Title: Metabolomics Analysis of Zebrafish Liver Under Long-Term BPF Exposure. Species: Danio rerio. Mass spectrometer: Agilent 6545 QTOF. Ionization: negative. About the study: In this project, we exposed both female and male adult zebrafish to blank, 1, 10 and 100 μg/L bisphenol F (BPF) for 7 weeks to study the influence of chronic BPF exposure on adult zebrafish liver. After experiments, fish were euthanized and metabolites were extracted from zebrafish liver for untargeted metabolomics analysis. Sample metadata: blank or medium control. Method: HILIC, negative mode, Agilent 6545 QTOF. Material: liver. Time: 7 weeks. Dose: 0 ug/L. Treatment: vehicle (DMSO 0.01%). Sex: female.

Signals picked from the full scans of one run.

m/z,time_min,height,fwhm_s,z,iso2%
591.4,0.98,7.4e2,6,-,-
327.2,1.00,1.5e5,6,1,9
281.2,1.00,6.2e4,6,1,-
883.5,1.00,2.7e4,7,1,-
301.2,1.00,2.6e4,5,1,19
885.6,1.00,1.6e4,8,1,9
881.5,1.00,1.3e4,7,1,-
834.5,1.00,1.1e4,8,1,14
454.2,1.00,7.2e3,5,1,6
284.3,1.00,6.8e3,8,1,-
806.5,1.00,4.7e3,8,1,21
857.5,1.00,4.5e3,8,1,27
309.3,1.00,1.5e3,6,1,-
305.2,1.00,1.3e3,6,-,-
331.3,1.00,8.9e2,7,-,-
305.2,1.00,7.9e2,6,-,-
279.2,1.01,4.1e4,6,1,-
429.4,1.01,1.1e4,6,1,4
855.5,1.01,6.7e3,8,1,-
309.2,1.01,3.3e3,5,1,-
697.3,1.01,2.2e3,4,-,-
879.5,1.01,1.5e3,7,1,-
535.5,1.01,9.2e2,5,-,-
310.2,1.01,7.3e2,4,-,-
255.2,1.03,1.7e5,7,1,1
253.2,1.03,5.3e3,7,1,-
336.3,1.03,2.9e3,6,1,-
378.2,1.03,2.2e3,6,1,-
277.2,1.03,2.0e3,7,1,-
870.6,1.03,1.6e3,4,1,-
269.2,1.03,1.0e3,5,-,-
621.4,1.03,7.7e2,7,-,-
267.2,1.03,7.2e2,8,-,-
762.5,1.05,3.2e4,7,1,30
293.2,1.05,2.8e4,8,1,2
790.5,1.05,2.4e4,7,1,14
788.5,1.05,8.5e3,7,1,-
786.5,1.05,4.3e3,7,1,-
822.6,1.05,2.9e3,4,1,-
227.2,1.05,2.4e3,7,-,-
241.2,1.05,1.1e3,8,-,-
746.5,1.05,1.1e3,7,-,-
760.5,1.05,7.9e2,7,1,-
894.6,1.06,2.3e4,7,1,12
736.5,1.06,2.9e3,8,1,27
912.5,1.06,1.6e3,8,1,-
938.6,1.06,1.3e3,7,1,-
513.3,1.06,1.2e3,10,-,-
940.6,1.06,9.2e2,8,1,-
776.5,1.06,8.6e2,7,1,-
199.2,1.06,8.5e2,7,-,-
874.6,1.06,7.4e2,7,1,-
918.6,1.06,6.7e2,7,1,-
866.6,1.08,3.7e5,7,1,19
515.3,1.08,8.6e4,8,1,4
892.6,1.08,3.2e4,6,1,-
840.5,1.08,2.5e4,7,1,26
850.6,1.08,1.9e4,7,1,24
890.6,1.08,1.2e4,7,1,-
846.6,1.08,8.3e3,7,1,7
844.6,1.08,7.3e3,7,1,-
864.5,1.08,5.0e3,7,1,-
848.6,1.08,4.6e3,7,1,-
880.6,1.08,2.2e3,8,1,-
878.6,1.08,1.6e3,8,1,-
876.6,1.08,1.6e3,8,1,-
824.5,1.08,1.6e3,8,1,-
802.6,1.08,1.3e3,8,1,-
816.5,1.08,1.0e3,10,1,-
914.6,1.08,9.2e2,8,1,-
794.6,1.08,8.9e2,8,1,-
920.6,1.08,7.8e2,6,-,-
834.6,1.08,7.5e2,8,1,-
888.5,1.08,7.3e2,12,1,-
826.6,1.08,7.0e2,8,-,-
832.6,1.08,7.0e2,6,-,-
828.6,1.08,6.8e2,7,-,-
830.6,1.08,6.7e2,5,-,-
820.6,1.10,9.4e4,7,1,6
818.6,1.10,2.0e4,7,1,-
804.6,1.10,4.8e3,7,1,19
501.3,1.10,9.0e2,10,-,-
266.6,1.11,8.3e2,9,-,-
171.1,1.13,2.7e3,8,-,-
545.3,1.15,2.8e3,5,1,-
248.1,1.15,2.8e3,6,-,-
114.9,1.15,9.9e2,12,-,-
157.1,1.16,1.0e4,6,1,-
364.2,1.16,2.0e3,6,-,-
545.3,1.18,5.5e3,5,1,-
362.2,1.18,8.7e2,11,-,-
260.1,1.18,7.9e2,6,-,-
763.6,1.20,2.8e3,8,1,13
245.0,1.20,2.4e3,8,-,-
531.3,1.21,3.5e6,6,1,8
529.3,1.21,1.3e4,7,1,-
310.1,1.21,6.8e2,5,-,-
498.3,1.23,1.1e4,6,1,6
113.0,1.23,6.8e3,4,-,-
143.1,1.23,1.5e3,6,-,-
69.0,1.23,1.2e3,4,-,-
220.1,1.25,2.1e4,5,1,4
628.3,1.25,8.2e3,5,1,14
524.3,1.25,5.5e3,4,1,10
173.0,1.25,5.4e3,14,-,-
582.3,1.26,1.8e4,4,1,-
584.4,1.26,1.3e4,4,1,-
480.3,1.26,7.3e3,4,-,-
182.0,1.26,2.4e3,4,-,-
478.3,1.26,1.9e3,5,-,-
185.0,1.26,1.8e3,4,-,-
518.3,1.26,8.6e2,9,-,-
556.3,1.28,1.2e5,4,1,2
91.0,1.28,8.7e3,43,-,-
452.3,1.28,6.6e3,4,-,-
540.3,1.28,5.3e3,4,-,-
580.3,1.28,4.1e3,5,-,-
447.3,1.28,3.1e3,4,-,-
409.2,1.28,2.5e3,4,-,-
129.1,1.28,2.5e3,4,-,-
237.1,1.28,2.0e3,6,-,-
103.0,1.28,1.9e3,6,-,-
290.1,1.28,1.3e3,4,-,-
264.1,1.28,1.2e3,4,-,-
617.3,1.28,1.1e3,4,-,-
570.3,1.28,8.7e2,4,-,-
514.3,1.30,3.7e4,4,1,-
547.3,1.30,8.7e3,4,1,-
242.0,1.30,6.7e3,4,-,-
228.0,1.30,4.8e3,3,-,-
234.1,1.30,1.7e3,4,-,-
238.1,1.30,9.1e2,7,-,-
84.0,1.33,2.5e3,17,-,-
414.9,1.35,1.7e3,24,-,-
208.9,1.35,8.2e2,22,-,-
474.8,1.36,1.9e3,22,1,26
783.2,1.38,4.0e3,15,1,19
705.3,1.40,8.6e4,15,1,11
560.9,1.53,1.1e3,22,-,-
91.0,1.55,2.6e3,6,-,-
109.0,1.56,1.2e3,17,-,-
125.9,1.56,6.9e2,28,-,-
123.9,1.58,8.4e2,29,-,-
105.9,1.58,7.9e2,28,-,-
426.8,1.63,1.1e3,17,-,-
518.9,1.63,8.8e2,15,-,-
337.9,1.65,1.0e4,21,1,-
396.9,1.65,1.3e3,25,1,-
428.8,1.65,9.6e2,17,-,-
339.9,1.66,3.2e3,25,-,-
335.9,1.66,2.3e3,11,-,-
440.9,1.66,1.3e3,10,1,23
310.9,1.66,1.2e3,8,-,-
173.0,1.68,1.6e4,9,1,7
336.9,1.68,1.2e4,9,-,-
194.9,1.68,9.9e2,13,-,-
258.9,1.70,7.4e3,9,1,10
232.9,1.70,2.7e3,9,1,11
154.9,1.70,2.4e3,10,1,18
276.9,1.70,1.9e3,9,1,18
199.0,1.70,1.7e3,11,-,-
257.9,1.70,1.6e3,9,-,-
820.6,1.70,1.6e3,11,1,-
380.9,1.70,1.4e3,9,1,-
136.0,1.70,8.4e2,16,-,-
292.9,1.70,7.7e2,7,-,-
101.0,1.70,7.5e2,11,-,-
834.5,1.70,7.5e2,8,-,-
166.1,1.71,4.9e3,11,1,-
203.9,1.71,1.7e3,13,-,-
867.6,1.71,1.5e3,11,-,-
311.2,1.71,1.5e3,17,-,-
205.9,1.71,1.3e3,13,-,-
325.2,1.71,1.2e3,17,-,-
379.9,1.71,7.1e2,9,-,-
297.2,1.73,6.7e2,19,-,-
261.0,1.75,2.2e3,6,1,-
171.0,1.75,9.4e2,11,-,-
827.2,1.78,7.3e3,6,1,19
742.4,1.78,2.8e3,8,1,16
731.3,1.78,1.4e3,10,1,-
809.2,1.78,1.2e3,8,1,-
113.0,1.78,1.2e3,15,-,-
249.0,1.80,8.3e4,16,1,-
826.2,1.80,1.3e3,7,-,-
553.3,1.80,1.3e3,8,1,-
531.3,1.81,1.3e6,8,1,7
114.9,1.81,9.9e3,14,-,-
116.9,1.81,3.8e3,14,-,-
183.0,1.81,8.4e2,16,-,-
529.3,1.83,5.7e3,6,1,-
498.3,1.83,5.3e3,5,1,-
556.3,1.85,2.9e4,3,1,4
228.0,1.85,2.8e4,4,-,-
242.1,1.85,1.3e4,4,-,-
480.3,1.85,5.2e3,3,-,-
237.1,1.85,5.1e3,4,-,-
517.3,1.85,4.3e3,5,1,-
238.1,1.85,2.8e3,4,1,-
129.0,1.85,2.6e3,3,-,-
